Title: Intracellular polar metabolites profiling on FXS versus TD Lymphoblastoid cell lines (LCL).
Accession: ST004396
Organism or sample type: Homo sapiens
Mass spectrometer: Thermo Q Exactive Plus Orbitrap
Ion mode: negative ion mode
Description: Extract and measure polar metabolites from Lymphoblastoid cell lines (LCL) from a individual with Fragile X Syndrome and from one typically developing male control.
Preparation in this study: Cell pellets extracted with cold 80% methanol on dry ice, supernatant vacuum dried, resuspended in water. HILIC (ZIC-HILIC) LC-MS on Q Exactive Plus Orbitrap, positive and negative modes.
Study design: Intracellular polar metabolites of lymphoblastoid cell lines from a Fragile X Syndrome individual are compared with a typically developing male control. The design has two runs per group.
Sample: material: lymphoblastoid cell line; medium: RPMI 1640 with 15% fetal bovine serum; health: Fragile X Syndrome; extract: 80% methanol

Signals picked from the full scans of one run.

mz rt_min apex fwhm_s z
123.027 12.03 6.5e5 9 -
143.107 12.03 5.2e5 7 -
128.034 12.03 4.9e5 10 -
88.039 12.03 4.2e5 7 -
83.024 12.06 8.2e5 6 -
136.050 12.06 4.5e5 6 -
93.033 12.08 9.9e5 10 -
89.023 12.15 2.1e6 70 -
123.027 12.15 6.6e5 9 -
109.039 12.20 6.8e5 10 -
84.008 12.27 5.1e5 9 -
109.039 12.30 8.0e5 10 -
123.027 12.30 5.6e5 19 -
143.107 12.30 5.0e5 7 -
78.958 12.30 4.9e5 12 -
84.008 12.40 4.8e5 26 -
93.033 12.42 9.7e5 20 -
94.979 12.54 1.4e6 142 -
143.107 12.57 5.0e5 15 -
320.062 12.57 1.9e6 10 1
302.052 12.59 5.3e5 10 1
109.039 12.62 9.1e5 9 -
132.055 12.62 8.4e5 6 1
116.927 12.62 7.2e5 34 -
107.035 12.74 1.9e6 16 1
145.051 12.74 8.0e5 18 -
83.024 12.74 5.3e5 26 -
131.035 12.74 4.8e5 6 -
107.035 12.93 1.4e6 10 -
83.024 13.01 4.4e5 9 -
173.104 13.03 1.3e6 9 1
143.107 13.05 5.5e5 31 -
94.979 13.08 1.4e6 19 -
157.122 13.10 6.5e6 79 -
173.104 13.10 1.4e6 13 -
84.008 13.27 4.4e5 7 -
83.024 13.37 4.7e5 9 -
107.035 13.39 1.5e6 22 -
89.023 13.44 2.0e6 20 -
89.023 13.59 1.8e6 6 -
